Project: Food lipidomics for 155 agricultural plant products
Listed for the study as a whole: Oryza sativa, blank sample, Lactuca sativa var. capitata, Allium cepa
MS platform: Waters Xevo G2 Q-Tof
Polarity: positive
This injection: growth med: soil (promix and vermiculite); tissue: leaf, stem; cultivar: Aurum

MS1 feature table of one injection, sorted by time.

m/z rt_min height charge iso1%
537.423 10.77 2.9e2 - -
338.346 10.77 2.9e2 - -
872.564 10.77 8.5e2 - -
1018.944 10.77 4.4e2 - -
978.881 10.77 3.1e2 - -
712.496 10.78 5.4e2 - -
890.849 10.78 4.0e2 - -
950.889 10.78 3.1e2 - -
573.480 10.78 5.5e2 - -
209.085 10.78 3.8e2 - -
129.103 10.79 4.6e2 - -
392.291 10.79 4.2e2 - -
895.537 10.79 3.0e2 - -
190.958 10.79 1.1e3 - -
188.957 10.79 7.5e2 - -
130.051 10.79 3.3e2 - -
871.564 10.80 9.2e2 - -
207.154 10.80 3.7e2 - -
241.202 10.80 2.9e2 - -
962.924 10.80 2.8e2 - -
871.594 10.80 5.0e2 - -
690.527 10.80 3.7e2 - -
892.531 10.80 8.4e2 - -
693.440 10.80 5.3e2 - -
118.089 10.80 2.9e2 - -
1047.941 10.81 7.1e2 - -
147.937 10.81 4.1e2 - -
895.548 10.81 3.9e2 - -
671.457 10.81 3.8e2 - -
392.278 10.81 3.3e2 - -
891.881 10.81 3.3e2 - -
1107.069 10.81 2.8e2 - -
954.877 10.82 7.9e2 - -
279.159 10.82 4.5e2 - -
766.730 10.83 4.3e2 - -
710.472 10.84 8.2e2 - -
1059.952 10.84 4.9e2 - -
167.039 10.84 2.9e2 - -
1073.969 10.85 9.8e2 - -
1058.961 10.85 4.3e2 - -
409.382 10.85 2.9e2 - -
690.499 10.86 6.1e2 - -
338.343 10.86 4.4e2 - -
714.505 10.86 3.8e2 - -
1160.996 10.86 3.2e2 - -
1050.913 10.87 9.6e2 1 45
1049.892 10.87 8.2e2 - -
749.696 10.87 6.6e2 1 68
1161.035 10.87 5.5e2 - -
894.545 10.87 5.3e2 - -
1115.982 10.87 4.3e2 - -
1133.977 10.87 4.1e2 - -
681.639 10.87 3.2e2 - -
750.674 10.88 4.9e2 - -
906.878 10.88 4.8e2 - -
149.028 10.88 4.3e2 - -
1100.992 10.88 2.9e2 - -
171.147 10.89 7.8e2 - -
996.925 10.89 7.6e2 - -
749.683 10.89 5.7e2 - -
927.914 10.89 3.8e2 - -
1072.968 10.89 3.8e2 - -
1046.115 10.89 3.5e2 - -
671.469 10.89 3.4e2 - -
170.128 10.90 1.1e3 - -
927.886 10.90 4.2e2 - -
1114.991 10.90 3.7e2 - -
894.520 10.90 3.5e2 - -
1025.946 10.90 2.9e2 - -
905.900 10.91 1.0e3 1 42
1043.761 10.91 7.5e2 - -
778.535 10.91 5.8e2 - -
1047.769 10.92 3.6e2 - -
995.924 10.93 1.3e3 - -
1045.766 10.93 9.6e2 - -
872.585 10.93 7.3e2 - -
997.936 10.93 5.7e2 - -
926.870 10.93 5.6e2 - -
905.859 10.93 5.5e2 - -
681.627 10.93 3.3e2 - -
982.948 10.93 3.1e2 - -
710.464 10.94 1.1e3 - -
981.907 10.94 9.9e2 - -
996.946 10.94 8.1e2 - -
392.294 10.94 3.9e2 - -
672.472 10.95 2.9e2 - -
717.440 10.95 2.9e2 - -
167.036 10.95 5.3e2 - -
915.862 10.95 4.3e2 - -
694.748 10.95 3.4e2 - -
536.427 10.96 3.5e2 - -
1032.941 10.96 3.1e2 - -
694.759 10.96 3.0e2 - -
536.450 10.96 3.6e2 - -
713.498 10.96 3.4e2 - -
1043.784 10.96 3.3e2 - -
914.874 10.97 9.6e2 - -
982.920 10.97 4.4e2 - -
756.553 10.97 4.2e2 - -
171.148 10.97 3.9e2 - -
895.539 10.97 3.6e2 - -
279.161 10.97 3.1e2 - -
671.456 10.97 4.9e2 - -
969.888 10.97 3.8e2 - -
980.912 10.98 1.5e3 - -
712.496 10.98 5.2e2 - -
957.887 10.98 2.8e2 - -
188.960 10.98 6.6e2 - -
713.487 10.98 3.6e2 - -
1133.955 10.98 3.2e2 - -
167.039 10.98 2.9e2 - -
693.448 10.98 6.4e2 1 29
950.906 10.98 3.6e2 - -
573.481 10.98 3.4e2 - -
241.203 10.98 3.3e2 - -
871.553 10.99 7.5e2 1 33
915.875 10.99 5.1e2 - -
711.478 10.99 4.1e2 - -
695.456 11.00 6.6e2 - -
118.085 11.00 4.4e2 - -
209.083 11.00 4.1e2 - -
279.157 11.00 3.0e2 - -
1046.966 11.00 7.8e2 - -
756.545 11.00 6.0e2 - -
995.920 11.01 7.2e2 - -
872.590 11.01 5.5e2 - -
981.927 11.01 4.7e2 - -
1087.995 11.01 4.3e2 - -
934.846 11.01 3.1e2 - -
968.902 11.01 3.5e2 - -
130.049 11.01 2.8e2 - -
391.291 11.02 9.4e2 - -
690.508 11.02 8.3e2 - -
392.285 11.02 5.2e2 - -
758.756 11.03 5.0e2 - -
392.290 11.03 3.7e2 - -
688.489 11.03 1.2e3 1 32
671.477 11.03 3.4e2 - -
536.435 11.04 4.1e2 - -
1014.942 11.04 3.4e2 - -
111.118 11.04 2.8e2 - -
710.486 11.04 4.8e2 - -
413.264 11.04 3.5e2 - -
1047.970 11.04 3.4e2 - -
190.955 11.05 9.5e2 - -
871.575 11.05 8.0e2 - -
893.528 11.05 5.8e2 - -
894.547 11.05 5.2e2 - -
129.102 11.05 4.6e2 - -
147.931 11.05 9.9e2 - -
536.453 11.05 3.4e2 - -
756.567 11.05 3.4e2 - -
1014.910 11.05 3.4e2 - -
1047.924 11.05 3.4e2 - -
1135.819 11.05 3.3e2 - -
338.344 11.06 3.2e2 - -
391.276 11.06 1.4e3 - -
149.931 11.07 1.3e3 - -
1036.992 11.07 4.9e2 - -
957.935 11.07 4.0e2 - -
688.478 11.08 8.6e2 - -
1035.961 11.08 6.9e2 - -
167.035 11.08 4.9e2 - -
338.337 11.08 3.7e2 - -
170.129 11.08 1.2e3 - -
1085.794 11.08 6.6e2 - -
756.558 11.08 4.5e2 1 51
688.518 11.08 3.0e2 - -
997.952 11.09 4.3e2 - -
671.470 11.09 5.4e2 1 49
1083.782 11.10 5.0e2 - -
1086.780 11.10 4.3e2 - -
893.552 11.10 4.2e2 - -
780.538 11.10 4.1e2 - -
671.458 11.10 3.5e2 - -
536.439 11.10 7.5e2 - -
892.542 11.10 3.9e2 - -
996.936 11.11 1.4e3 - -
1037.993 11.11 4.0e2 - -
871.545 11.11 4.0e2 - -
758.569 11.11 3.6e2 - -
747.766 11.11 3.4e2 - -
241.202 11.11 3.4e2 - -
147.934 11.11 8.3e2 - -
689.497 11.11 4.4e2 - -
1084.800 11.11 3.6e2 - -
710.491 11.11 3.2e2 - -
1035.950 11.12 5.0e2 - -
167.030 11.12 3.8e2 - -
778.526 11.12 2.9e2 - -
895.536 11.12 4.9e2 - -
710.452 11.12 4.0e2 - -
746.783 11.12 3.7e2 - -
1083.804 11.13 4.0e2 - -
688.498 11.13 1.3e3 - -
139.040 11.13 3.0e2 - -
988.852 11.13 2.9e2 - -
188.958 11.14 1.0e3 - -
1036.989 11.14 3.7e2 - -
941.908 11.15 6.3e2 - -
